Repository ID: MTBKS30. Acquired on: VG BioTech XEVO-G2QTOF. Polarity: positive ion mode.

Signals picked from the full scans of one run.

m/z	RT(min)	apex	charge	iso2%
710.209	11.02	1.1e3	1	18
338.342	11.04	8.8e3	1	4
171.144	11.04	1.5e3	-	-
356.352	11.05	1.2e3	-	-
256.264	11.07	4.7e3	1	-
270.280	11.08	3.1e3	1	-
793.244	11.11	1.0e3	-	-
85.076	11.11	2.3e3	-	-
190.957	11.11	4.5e3	-	-
149.931	11.12	3.9e3	-	-
188.958	11.12	4.7e3	-	-
282.279	11.12	3.0e3	-	-
282.222	11.14	1.1e3	-	-
147.931	11.16	4.3e3	-	-
101.071	11.17	4.5e3	-	-
593.277	11.19	1.3e3	-	-
146.980	11.20	1.1e3	-	-
271.275	11.20	4.1e3	1	-
338.342	11.30	5.0e3	-	-
422.302	11.30	1.0e3	1	-
339.345	11.30	1.2e3	-	-
384.348	11.30	1.9e3	-	-
429.240	11.50	3.3e3	-	-
281.295	11.50	1.6e3	-	-
429.242	11.50	2.9e3	-	-
149.023	11.50	2.4e3	-	-
391.284	11.51	6.6e3	1	4
279.159	11.51	9.7e2	-	-
853.561	11.52	1.2e3	-	-
853.565	11.54	1.3e3	1	-
766.524	11.55	1.1e3	-	-
809.539	11.57	2.5e3	1	-
678.475	11.57	1.1e3	-	-
721.487	11.58	3.3e3	-	-
678.465	11.59	1.5e3	-	-
765.513	11.59	3.1e3	-	-
656.531	11.59	1.3e3	-	-
677.461	11.59	3.9e3	-	-
612.507	11.59	9.9e2	1	14
633.434	11.59	3.3e3	-	-
545.383	11.60	1.9e3	1	-
568.480	11.60	1.0e3	-	-
590.413	11.61	1.1e3	-	-
501.356	11.61	1.5e3	-	-
700.556	11.61	9.9e2	-	-
589.409	11.62	2.4e3	-	-
634.437	11.62	1.1e3	-	-
457.329	11.63	9.9e2	-	-
245.116	11.71	9.6e2	-	-
245.115	11.81	1.1e3	1	-
338.342	11.90	7.4e3	-	-
339.346	11.91	1.9e3	-	-
837.572	12.00	1.1e3	1	21
749.519	12.02	1.2e3	-	-
793.546	12.02	1.4e3	1	16
661.469	12.02	1.1e3	1	-
705.495	12.03	1.2e3	-	-
837.563	12.04	1.1e3	-	-
661.458	12.04	1.1e3	-	-
705.493	12.07	1.1e3	-	-
661.467	12.07	1.0e3	1	13
465.334	12.12	1.0e3	-	-
465.335	12.14	1.3e3	1	-
427.377	12.15	9.8e2	-	-
144.982	12.59	2.7e3	-	-
146.980	12.59	1.3e3	-	-
130.159	12.59	1.1e3	-	-
153.138	12.61	1.4e3	1	-
102.127	12.61	3.9e3	-	-
153.138	12.67	9.6e2	1	-
260.976	12.77	9.9e2	-	-
251.138	12.77	3.0e3	1	-
284.913	12.77	1.0e3	-	-
188.022	12.77	9.9e2	-	-
121.064	12.77	9.7e2	-	-
184.985	12.77	4.6e4	1	41
140.995	12.77	1.2e4	1	38
143.958	12.77	5.3e3	-	-
151.035	12.77	3.8e3	1	15
145.954	12.77	2.1e3	-	-
188.978	12.77	2.1e3	-	-
365.106	12.77	2.0e3	-	-
354.933	12.77	1.9e3	1	-
176.092	12.77	1.5e3	-	-
160.097	12.77	1.5e3	-	-
178.990	12.77	1.4e3	-	-
313.906	12.77	1.1e3	1	-
110.008	12.77	1.0e3	-	-
249.123	12.77	9.6e2	-	-
106.086	12.78	1.0e4	1	-
381.080	12.78	7.8e3	-	-
223.988	12.78	7.3e3	-	-
433.145	12.78	9.6e2	-	-
445.049	12.78	1.0e3	-	-
182.962	12.78	4.6e3	1	-
163.039	12.78	1.2e3	-	-
224.990	12.78	1.2e3	-	-
302.898	12.79	1.5e3	-	-
130.050	12.79	1.0e3	-	-
94.045	12.79	1.6e3	-	-
181.988	12.79	1.1e3	-	-
291.890	12.79	2.2e3	-	-
195.993	12.79	1.8e3	1	-
221.974	12.79	1.2e3	-	-
91.007	12.79	9.6e2	-	-
184.986	12.80	3.6e4	1	39
112.018	12.80	2.6e4	-	-
139.988	12.80	1.4e4	-	-
140.995	12.80	9.5e3	-	-
143.959	12.80	6.2e3	1	38
141.983	12.80	5.8e3	-	-
112.518	12.80	4.1e3	-	-
142.990	12.80	4.0e3	1	15
114.016	12.80	1.3e3	-	-
109.521	12.80	1.2e3	-	-
221.977	12.80	1.0e3	-	-
132.531	12.80	1.0e3	-	-
111.020	12.80	5.9e4	-	-
90.506	12.80	1.0e4	-	-
111.521	12.80	7.5e3	-	-
91.504	12.80	4.2e3	-	-
131.533	12.80	1.9e3	-	-
115.964	12.80	1.6e3	-	-
293.886	12.80	1.3e3	-	-
188.979	12.80	2.1e3	1	-
113.017	12.80	4.4e3	-	-
156.990	12.80	2.6e3	-	-
115.964	12.80	1.7e3	-	-
158.986	12.80	1.2e3	-	-
154.966	12.80	1.1e3	-	-
256.916	12.81	1.1e3	-	-
201.975	12.81	1.2e3	-	-
126.972	12.87	2.0e3	-	-
149.988	12.88	1.3e3	1	-
169.976	12.89	9.8e2	-	-
167.998	12.89	1.3e3	1	-
256.918	12.91	1.0e3	-	-
256.915	12.93	1.0e3	1	-
165.983	12.93	1.3e3	-	-
254.914	12.93	1.3e3	-	-
282.910	12.94	2.1e3	-	-
241.884	12.94	2.4e3	-	-
169.977	12.97	1.5e3	-	-
110.020	13.00	6.8e3	-	-
89.506	13.00	2.9e3	-	-
154.990	13.01	2.5e3	-	-
182.985	13.02	4.1e3	1	-
169.964	13.02	1.2e3	-	-
202.951	13.03	1.0e3	-	-
113.963	13.04	2.9e3	-	-
128.950	13.06	1.7e3	-	-
171.993	13.11	1.3e3	-	-
186.956	13.13	2.0e3	1	-
158.961	13.20	6.7e3	-	-
130.966	13.21	3.4e3	1	-
159.968	13.37	9.7e2	-	-
159.967	13.60	9.9e2	-	-
118.942	13.98	2.5e3	-	-
163.940	14.36	1.1e3	-	-
